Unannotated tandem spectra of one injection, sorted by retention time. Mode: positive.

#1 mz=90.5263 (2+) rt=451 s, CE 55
113.9641 (100), 56.9656 (57), 68.9529 (39), 87.0047 (33), 65.0394 (26), 76.5158 (24), 72.9378 (22), 65.8403 (21), 98.5126 (20), 58.7241 (20), 65.8205 (20), 61.0061 (19), 63.3699 (19), 71.3576 (18), 65.8274 (16), 61.0024 (16), 118.6495 (16), 56.5500 (16)

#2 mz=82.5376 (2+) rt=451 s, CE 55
56.9656 (100), 71.0298 (61), 67.5107 (24), 80.0350 (20), 82.5377 (17), 100.0248 (13), 76.5159 (10), 79.0186 (9), 55.0551 (8), 71.5301 (5), 58.5054 (5), 88.0238 (5), 72.0285 (4), 60.9585 (4), 97.9919 (3), 62.0245 (3), 68.5577 (3), 77.6788 (3)

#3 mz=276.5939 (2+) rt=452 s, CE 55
179.0859 (100), 178.0779 (87), 242.0812 (32), 348.1233 (20), 180.0890 (14), 260.0918 (12), 330.1125 (12), 241.0734 (10), 187.0028 (9), 265.0973 (5), 198.0185 (5), 168.9923 (4), 240.0662 (4), 371.1392 (4), 224.0708 (4), 204.2501 (4), 246.2613 (3), 258.0758 (3)

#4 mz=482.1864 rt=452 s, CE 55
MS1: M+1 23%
179.0857 (100), 178.0778 (44), 260.1187 (30), 242.1080 (14), 180.0890 (9), 84.0814 (6), 304.1084 (6), 240.0923 (5), 243.0919 (5), 174.0708 (4), 261.1029 (4), 231.0924 (3), 214.1134 (3), 286.0978 (3), 258.1032 (2), 203.8840 (2), 215.0975 (2), 177.0449 (2)

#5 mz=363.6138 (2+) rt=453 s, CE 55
179.0859 (100), 178.0780 (66), 180.0890 (11), 392.1881 (6), 145.0496 (4), 374.1777 (4), 170.0606 (3), 325.1454 (3), 84.0815 (3), 271.2828 (3), 88.0765 (3), 304.8802 (3), 65.9805 (3), 458.1442 (3), 121.0291 (2), 266.9945 (2), 208.0650 (2), 65.8393 (2)

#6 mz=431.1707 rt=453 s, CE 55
179.0859 (100), 178.0779 (65), 180.0890 (10), 110.0717 (5), 304.8694 (4), 136.0871 (3), 84.0813 (2), 165.0696 (2), 70.0658 (2), 65.9709 (2), 145.0498 (1), 177.0698 (1), 105.0705 (1), 81.0704 (1), 119.0853 (1), 125.1135 (1), 65.9527 (1)

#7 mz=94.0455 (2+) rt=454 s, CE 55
148.9690 (100), 91.0017 (78), 130.9586 (57), 71.0298 (54), 121.9583 (51), 150.9662 (38), 102.5096 (26), 123.9552 (23), 132.9553 (21), 92.0002 (18), 171.9852 (15), 67.0550 (15), 91.4819 (15), 53.0395 (14), 82.5378 (12), 105.0452 (10), 55.0550 (10), 139.9688 (9)

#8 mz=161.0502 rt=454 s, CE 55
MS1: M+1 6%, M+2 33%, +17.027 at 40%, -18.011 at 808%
138.0343 (100), 161.0503 (15), 120.0239 (9), 97.0081 (8), 136.0550 (5), 118.0655 (3), 118.0448 (2), 78.9976 (2), 132.0809 (1), 105.0703 (1), 152.0501 (1)

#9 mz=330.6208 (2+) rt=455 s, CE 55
179.0858 (100), 178.0779 (56), 242.0813 (33), 187.0026 (18), 260.0918 (10), 81.0705 (10), 102.0920 (10), 123.1171 (9), 109.0766 (9), 198.0188 (9), 228.0660 (8), 84.0815 (8), 241.0735 (7), 145.0499 (7), 180.0892 (6), 202.1078 (6), 282.1133 (6), 265.0977 (6)

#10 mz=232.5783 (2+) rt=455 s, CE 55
208.9551 (100), 179.0859 (52), 187.0215 (44), 178.0779 (36), 152.9652 (22), 226.9657 (20), 170.9757 (18), 86.0971 (15), 151.0327 (13), 205.0761 (13), 190.9449 (13), 180.0891 (11), 115.0545 (8), 174.1278 (7), 73.0290 (6), 134.9551 (6), 84.9603 (5), 226.9864 (5)

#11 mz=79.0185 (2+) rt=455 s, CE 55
97.0081 (100), 56.9656 (79), 76.5158 (34), 95.0497 (22), 120.0238 (17), 72.9379 (12), 85.5211 (11), 67.5107 (9), 63.9985 (8), 90.9484 (7), 65.9960 (7), 102.0216 (7), 79.0219 (7), 148.4825 (7), 125.1338 (7), 91.6532 (7), 50.6509 (6), 68.6818 (6)

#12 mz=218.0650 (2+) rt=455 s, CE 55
179.0860 (100), 178.0779 (71), 180.0891 (16), 56.9656 (13), 187.0759 (13), 120.0811 (11), 144.0810 (8), 185.0601 (6), 143.0494 (5), 189.0549 (5), 203.1435 (5), 171.0446 (5), 207.0656 (4), 142.0178 (4), 215.0342 (4), 190.0390 (4), 183.0445 (4), 147.9920 (4)

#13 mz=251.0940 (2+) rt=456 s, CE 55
179.0859 (100), 178.0779 (65), 256.0970 (40), 274.1075 (22), 180.0891 (13), 254.0812 (8), 215.0341 (6), 279.1132 (6), 272.0921 (6), 70.0659 (5), 125.0714 (4), 233.0449 (4), 238.0869 (4), 304.8642 (3), 178.9715 (3), 270.0769 (3), 257.1004 (2), 193.0654 (2)

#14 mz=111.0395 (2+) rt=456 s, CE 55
68.9528 (100), 204.3540 (100), 96.5314 (85), 105.0036 (83), 70.9426 (73), 105.5367 (66), 69.0707 (33), 88.9531 (31), 68.9980 (29), 66.0615 (27), 68.7755 (26), 90.3901 (25), 106.0044 (24), 68.7377 (24), 150.7283 (24), 88.8230 (23), 100.0247 (23), 74.6059 (23)

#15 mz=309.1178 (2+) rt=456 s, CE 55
179.0859 (100), 178.0778 (58), 304.8735 (25), 180.0890 (13), 84.0451 (10), 84.0814 (8), 81.0706 (8), 145.0496 (7), 72.0816 (7), 242.0813 (6), 185.0240 (5), 174.1279 (5), 132.0813 (5), 58.0659 (5), 91.0546 (5), 92.8453 (5), 499.7264 (5), 71.3856 (5)

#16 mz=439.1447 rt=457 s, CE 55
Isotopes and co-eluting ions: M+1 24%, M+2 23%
179.0858 (100), 178.0779 (58), 217.0765 (42), 199.0656 (12), 70.0659 (12), 180.0891 (11), 189.0815 (10), 138.0341 (7), 190.0293 (6), 175.0660 (4), 84.0813 (4), 174.0709 (4), 172.0186 (4), 173.0868 (3), 263.0817 (3), 189.0549 (3), 192.0810 (2), 164.0500 (2)

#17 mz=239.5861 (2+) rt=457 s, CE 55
179.0860 (100), 178.0779 (58), 180.0890 (21), 187.0754 (10), 304.8815 (10), 84.9603 (10), 198.0012 (9), 56.9657 (9), 256.0970 (7), 274.1085 (5), 215.0340 (5), 165.0699 (5), 304.8602 (4), 81.0705 (4), 67.0550 (4), 221.1195 (4), 95.0861 (4), 167.0856 (4)

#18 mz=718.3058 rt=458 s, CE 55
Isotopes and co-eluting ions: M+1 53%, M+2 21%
179.0857 (100), 178.0778 (50), 70.0659 (22), 101.0173 (22), 180.0892 (9), 155.1179 (7), 186.0697 (6), 84.0814 (3), 72.0814 (3), 127.0868 (2), 140.0818 (2), 113.0715 (2), 112.1124 (2), 304.8678 (2), 86.0606 (1), 198.1236 (1), 158.0751 (1), 177.0700 (1)

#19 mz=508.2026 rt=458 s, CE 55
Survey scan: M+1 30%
179.0857 (100), 178.0779 (45), 268.1237 (17), 286.1344 (13), 287.1184 (8), 180.0890 (8), 269.1076 (7), 266.1084 (7), 84.0814 (7), 312.1140 (6), 257.1079 (5), 250.1132 (4), 110.0969 (4), 330.1238 (4), 70.0658 (4), 241.1131 (3), 294.1033 (2), 160.0552 (2)

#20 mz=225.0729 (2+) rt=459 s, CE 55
179.0859 (100), 178.0778 (62), 180.0890 (14), 201.0910 (14), 99.0558 (13), 56.9656 (12), 158.0127 (11), 93.0704 (11), 84.0814 (11), 209.1286 (9), 140.0019 (8), 84.9603 (7), 125.0711 (6), 203.0702 (6), 229.0495 (5), 219.1017 (5), 197.0600 (5), 127.0870 (5)

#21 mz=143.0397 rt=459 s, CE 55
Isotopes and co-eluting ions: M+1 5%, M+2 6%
138.0342 (100), 120.0239 (76), 97.0081 (66), 84.9603 (27), 78.9977 (25), 60.9874 (15), 138.0286 (13), 102.0132 (13), 80.0324 (10), 80.0209 (9), 66.0233 (9), 103.0180 (9), 113.1527 (8), 66.0626 (8), 112.9487 (8), 57.0674 (8)

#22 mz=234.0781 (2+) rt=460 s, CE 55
179.0859 (100), 178.0779 (64), 187.0215 (50), 84.9604 (46), 165.0702 (34), 151.0323 (27), 180.0888 (20), 211.0142 (17), 97.0080 (17), 56.9656 (16), 274.5374 (15), 110.0717 (15), 81.0705 (14), 345.3347 (14), 211.9169 (13), 105.0704 (13), 97.5255 (13), 321.1446 (12)

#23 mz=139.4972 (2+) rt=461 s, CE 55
174.9849 (100), 116.9722 (70), 69.0343 (63), 83.0499 (40), 98.8979 (35), 56.9657 (33), 96.7486 (32), 216.0276 (32), 65.5896 (31), 61.5171 (31), 101.8025 (30), 65.5205 (30), 77.3186 (28), 118.3372 (28), 154.5112 (27), 73.9659 (27), 65.5639 (27), 68.1653 (27)

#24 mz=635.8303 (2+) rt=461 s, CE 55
179.0858 (100), 178.0779 (44), 180.0891 (10), 129.1024 (5), 120.0812 (4), 262.1589 (3), 98.0606 (2), 226.1553 (2), 130.0864 (2), 127.0866 (2), 147.1129 (2), 211.1080 (1), 141.1025 (1), 244.1657 (1), 115.0870 (1)

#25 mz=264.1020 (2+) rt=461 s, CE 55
179.0858 (100), 178.0778 (60), 120.0811 (35), 282.1126 (31), 180.0890 (14), 300.1232 (12), 241.0496 (9), 280.0970 (9), 259.0603 (4), 262.0868 (3), 229.0500 (3), 264.1019 (3), 305.1286 (3), 278.0817 (3), 298.1074 (3), 283.1164 (3), 211.0394 (3), 271.0970 (2)

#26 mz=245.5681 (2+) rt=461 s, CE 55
179.0859 (100), 178.0778 (55), 120.0811 (29), 201.0913 (21), 56.9656 (19), 70.0659 (15), 180.0891 (14), 154.0737 (11), 98.0606 (10), 203.0705 (9), 219.1014 (6), 229.0502 (6), 304.8698 (5), 221.0811 (5), 157.0651 (4), 190.0751 (4), 202.3084 (4), 218.0965 (4)

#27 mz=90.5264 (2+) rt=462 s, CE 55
113.9642 (100), 56.9657 (87), 161.8254 (29), 65.0394 (29), 72.9378 (26), 61.0525 (24), 58.6498 (24), 65.9690 (23), 63.3446 (23), 76.5161 (22), 103.5531 (22), 130.8418 (22), 84.6308 (21), 68.5940 (21), 96.4307 (21), 174.2186 (21), 92.8361 (21), 50.9616 (20)

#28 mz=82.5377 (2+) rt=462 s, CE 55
56.9656 (100), 71.0298 (59), 67.5106 (23), 80.0350 (21), 100.0247 (15), 55.0551 (12), 76.5159 (12), 82.5377 (11), 79.0185 (9), 58.5055 (6), 88.0237 (6), 60.9585 (5), 71.5301 (5), 62.0245 (4), 91.5429 (4), 71.5819 (4), 74.6721 (4), 71.5066 (4)

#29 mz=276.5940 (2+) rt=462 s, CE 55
179.0859 (100), 178.0779 (73), 242.0813 (20), 348.1231 (15), 180.0891 (14), 260.0917 (8), 330.1127 (7), 187.0031 (7), 203.2953 (6), 304.8704 (5), 241.0739 (4), 198.0190 (4), 240.0657 (4), 243.0837 (4), 265.0971 (4), 168.9923 (3), 224.0712 (3), 56.9656 (3)

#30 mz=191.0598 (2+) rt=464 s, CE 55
105.9634 (100), 119.0495 (66), 84.0814 (51), 179.0859 (46), 178.0779 (39), 208.9550 (19), 85.0847 (17), 152.9653 (16), 130.0653 (14), 129.1022 (13), 56.9656 (12), 180.0890 (11), 130.0863 (11), 170.9757 (10), 144.0808 (9), 304.8698 (7), 231.9707 (6), 132.9027 (6)

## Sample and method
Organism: Bacteroides thetaiotaomicron
Mass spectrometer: Thermo Q-Exactive HF
Preparation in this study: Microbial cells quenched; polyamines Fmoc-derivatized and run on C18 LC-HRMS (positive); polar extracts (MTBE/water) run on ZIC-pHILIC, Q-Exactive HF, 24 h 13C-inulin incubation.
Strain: ATCC 29148
Method: Fmoc-derivatization-LC-HRMS
Treatment: 13C-labelled inulin tracer
Material: microbial cells
Time: 24 h
Data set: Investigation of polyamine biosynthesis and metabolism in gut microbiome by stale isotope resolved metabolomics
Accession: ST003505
